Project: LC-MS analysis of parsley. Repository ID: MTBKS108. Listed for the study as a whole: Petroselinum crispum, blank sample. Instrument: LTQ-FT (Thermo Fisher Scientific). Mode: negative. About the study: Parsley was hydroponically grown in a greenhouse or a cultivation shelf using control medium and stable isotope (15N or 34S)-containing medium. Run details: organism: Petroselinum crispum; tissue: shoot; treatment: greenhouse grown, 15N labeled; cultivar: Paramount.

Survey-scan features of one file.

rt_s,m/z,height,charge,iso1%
2142,285.099,2.1e4,-,-
2142,425.203,1.6e4,-,-
2142,671.320,1.3e4,-,-
2142,537.181,1.3e4,-,-
2142,701.289,1.1e4,-,-
2142,850.014,1.0e4,-,-
2145,711.344,1.3e5,1,33
2145,805.313,8.9e4,-,-
2145,615.250,3.1e4,-,-
2145,867.276,2.1e4,-,-
2145,417.173,1.8e4,-,-
2145,471.209,1.5e4,-,-
2145,857.197,1.3e4,-,-
2148,759.199,6.4e4,1,35
2148,833.269,3.2e4,1,53
2148,1254.333,2.7e4,-,-
2148,1033.353,2.0e4,-,-
2148,565.249,1.8e4,-,-
2148,669.254,1.6e4,-,-
2148,429.140,1.4e4,-,-
2148,852.275,1.3e4,-,-
2150,665.226,5.6e4,1,28
2150,341.088,4.4e4,1,23
2150,817.244,4.1e4,1,41
2150,913.317,4.0e4,-,-
2150,759.331,2.8e4,-,-
2150,981.303,2.5e4,-,-
2150,495.209,1.7e4,-,-
2150,417.020,1.1e4,-,-
2153,941.312,8.9e4,1,38
2153,883.218,4.3e4,1,39
2153,735.270,4.2e4,-,-
2153,541.213,3.2e4,-,-
2153,515.079,1.9e4,-,-
2153,888.122,1.2e4,-,-
2156,853.297,1.1e5,1,45
2156,435.188,5.2e4,1,18
2156,761.212,4.3e4,-,-
2156,855.281,3.0e4,-,-
2156,897.325,2.9e4,-,-
2156,437.168,2.8e4,-,-
2156,887.344,2.5e4,-,-
2156,865.260,2.3e4,-,-
2156,1083.340,2.0e4,-,-
2156,581.205,2.0e4,-,-
2156,152.012,1.5e4,-,-
2156,999.307,1.3e4,-,-
2159,923.303,8.2e4,1,41
2159,563.161,4.1e4,-,-
2159,518.154,3.5e4,-,-
2159,343.104,2.6e4,-,-
2159,895.307,2.2e4,-,-
2159,945.255,2.0e4,-,-
2159,515.235,1.9e4,-,-
2159,639.250,1.2e4,-,-
2162,539.199,1.3e5,1,27
2162,1027.254,1.1e5,1,53
2162,1013.276,8.8e4,1,53
2162,957.307,7.4e4,-,-
2162,979.255,6.5e4,-,-
2162,655.151,5.9e4,-,-
2162,473.130,5.1e4,-,-
2162,849.265,2.7e4,-,-
2162,349.151,1.6e4,-,-
2162,395.193,1.4e4,-,-
2167,561.146,1.4e5,1,27
2167,511.146,6.3e4,1,27
2167,465.139,4.7e4,-,-
2167,579.192,4.0e4,-,-
2167,771.199,2.3e4,-,-
2167,351.167,1.9e4,-,-
2172,441.124,3.9e4,-,-
2172,661.194,3.3e4,-,-
2172,431.155,3.0e4,-,-
2172,371.171,2.6e4,-,-
2172,361.106,2.5e4,-,-
2172,433.137,2.4e4,-,-
2172,405.050,2.1e4,-,-
2172,387.130,2.0e4,-,-
2172,453.198,1.9e4,-,-
2172,465.199,1.6e4,-,-
2172,407.193,1.0e4,-,-
2176,461.167,1.3e5,1,21
2176,437.203,5.5e4,1,18
2176,409.172,4.9e4,-,-
2176,527.235,4.3e4,1,24
2176,363.167,4.0e4,-,-
2176,657.298,3.7e4,-,-
2176,325.097,2.2e4,-,-
2176,663.208,2.0e4,-,-
2176,519.139,1.8e4,-,-
2180,837.303,1.1e5,1,36
2180,711.142,3.9e4,1,38
2180,709.292,3.1e4,-,-
2180,449.168,2.7e4,-,-
2180,459.086,2.6e4,-,-
2180,797.262,1.9e4,-,-
2180,435.151,1.4e4,-,-
2184,285.062,1.2e5,1,14
2184,885.362,7.7e4,1,45
